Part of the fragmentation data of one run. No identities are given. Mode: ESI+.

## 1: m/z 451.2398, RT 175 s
174.0778[999]
151.0332[940]
344.0880[882]
448.7256[871]
353.0996[862]
251.1703[793]
165.0876[783]
254.0853[774]
201.1260[744]
186.0604[705]
354.8758[685]
97.0242[666]
187.0708[656]
431.2419[617]
431.8720[617]
370.9530[539]
449.2978[500]
338.1395[490]
425.0160[490]
449.2710[480]
375.2466[460]
421.2470[392]
327.0068[323]
441.0711[235]

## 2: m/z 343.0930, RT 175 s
181.0478[999]
341.1906[655]
225.1000[519]
199.0589[483]
333.2017[462]
325.0928[430]
204.0678[401]
233.0764[365]
303.0763[330]
167.0769[322]
238.0338[297]
285.1004[290]
203.1285[269]
332.1421[269]
266.0316[265]
133.0638[261]
314.0871[261]
111.0438[254]
249.1133[254]
234.9958[247]
305.0969[244]
318.8944[244]
325.1964[244]
202.1006[240]
274.9481[240]
263.1284[236]
268.1267[236]
235.0892[226]

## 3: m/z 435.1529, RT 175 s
249.1111[999]
233.0784[395]
181.0488[339]
417.1638[277]
400.1440[196]
401.1742[154]
265.1464[136]
187.0724[134]
204.0769[133]
357.1256[130]
147.0777[129]
367.1181[126]
387.1371[126]
274.9207[111]
264.0848[109]
355.3108[109]
420.1363[109]
205.0844[106]
189.0921[101]
260.0861[97]
181.0801[92]
219.0954[92]
267.1247[88]
360.0114[88]
168.0724[86]
355.1159[86]
371.1317[86]
398.8679[83]

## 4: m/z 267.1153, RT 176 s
249.1114[999]
219.1018[118]
250.1123[112]
187.0780[108]
159.0786[77]
107.0501[76]
257.0855[74]
188.0784[70]
217.0806[50]
189.0979[50]
247.1658[50]
206.0137[47]
215.0489[45]
260.0960[45]
194.0401[43]
231.1055[42]
131.0826[39]
258.0870[38]
220.1114[36]
221.0764[36]
157.0657[35]
123.0096[35]
251.1185[35]
202.0945[33]
174.9698[33]
237.1146[33]
204.0751[33]
231.1331[33]

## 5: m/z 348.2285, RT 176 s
215.1275[999]
216.1302[150]
237.0904[131]
279.3399[114]
243.1005[108]
143.1024[105]
101.0076[104]
267.0759[104]
295.1978[101]
299.9062[98]
295.1181[90]
290.1068[87]
133.0958[85]
181.0497[83]
263.0403[83]
232.9579[79]
260.0783[79]
296.9788[75]
274.0406[74]
283.1309[68]
316.9770[68]
266.9489[65]
331.1378[65]
207.1107[55]
330.9307[51]
297.0707[23]
326.9606[23]
328.2755[22]

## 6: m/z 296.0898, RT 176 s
279.1361[999]
123.0468[484]
248.0810[484]
191.0244[443]
224.0738[424]
202.9288[412]
162.0794[405]
230.9296[405]
191.1081[397]
175.1389[375]
294.2027[375]
211.0225[371]
179.0704[359]
235.1026[359]
202.0502[352]
287.0660[352]
238.0136[341]
276.9359[307]
132.0520[295]
167.0717[291]
284.1858[280]
220.9643[272]
227.0691[261]
181.0443[257]
197.0533[257]
215.0680[257]
158.9936[250]
184.9386[250]

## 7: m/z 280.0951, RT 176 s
267.0859[999]
225.0897[659]
258.0889[516]
253.1261[383]
269.0907[306]
237.0434[284]
209.1170[282]
133.0640[268]
177.0861[263]
258.1701[244]
159.0771[236]
186.0614[236]
261.1115[231]
270.9120[220]
241.1974[210]
169.1044[202]
185.0987[202]
195.0489[202]
220.0843[194]
209.0247[191]
252.1284[191]
207.0941[186]
211.0759[181]
212.9192[173]
259.0819[159]
216.0680[157]
261.1311[154]
263.9020[151]

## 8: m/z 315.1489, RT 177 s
271.1328[999]
293.1477[586]
89.0584[416]
277.0892[369]
273.1437[328]
218.0944[320]
253.1217[309]
305.0475[296]
125.0970[285]
249.1104[279]
279.1572[271]
276.1512[268]
233.0952[263]
307.8895[263]
223.1376[252]
311.0984[249]
186.9193[235]
225.0945[233]
233.9073[233]
207.0541[219]
278.1218[216]
296.6815[216]
295.0506[214]
177.0912[208]
208.0574[197]
295.1227[197]
297.1315[197]
193.0654[189]

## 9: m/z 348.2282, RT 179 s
229.1428[999]
230.1498[169]
291.0954[84]
243.1184[79]
326.1439[79]
167.1076[72]
109.0623[61]
164.0775[61]
235.0941[58]
241.0358[57]
269.0615[57]
181.1649[53]
139.1077[51]
308.9002[45]
236.0580[44]
296.1271[44]
254.1252[41]
321.1282[40]
202.1049[36]
309.1675[36]
329.1355[34]
133.1519[30]
320.9041[30]
167.0366[19]

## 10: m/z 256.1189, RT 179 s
218.0917[999]
109.1007[923]
195.0313[914]
229.0634[858]
235.0702[839]
134.9251[688]
233.0702[669]
205.0043[537]
193.0813[490]
143.9191[377]
162.9625[170]
123.0381[104]

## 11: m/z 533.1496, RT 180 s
507.5018[999]
183.1120[500]
474.1234[462]
253.1056[435]
530.1480[420]
529.9658[393]
442.4985[389]
227.0794[385]
515.9919[378]
497.1637[358]
289.0723[336]
137.0580[324]
209.1503[324]
370.1848[321]
181.0423[313]
341.0287[313]
516.5459[305]
236.9989[301]
247.1264[301]
266.0754[301]
350.0288[301]
356.0802[294]
446.1941[294]
219.0179[286]
498.4894[275]
406.0993[271]
531.2310[263]
203.1096[233]

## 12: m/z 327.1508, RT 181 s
181.0462[999]
286.9954[781]
175.0831[689]
270.9393[654]
133.0841[614]
325.2875[580]
133.0660[563]
290.0605[563]
242.8865[557]
137.0566[540]
225.8941[540]
198.0227[494]
291.0712[494]
291.0999[488]
320.0768[477]
116.9802[471]
308.9724[471]
265.1011[465]
209.0064[459]
247.0917[436]
261.0628[425]
256.1146[402]
265.1368[396]
217.0707[390]
309.0980[390]
318.1921[385]
323.0880[385]
298.9216[356]

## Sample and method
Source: Homo sapiens
MS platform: maXis
Sample: method: C18 reverse phase, ESI positive, maXis; material: facial skin swab; clinical group: healthy; extract: ethanol-water 1:1
Project: Shiseido skin samples
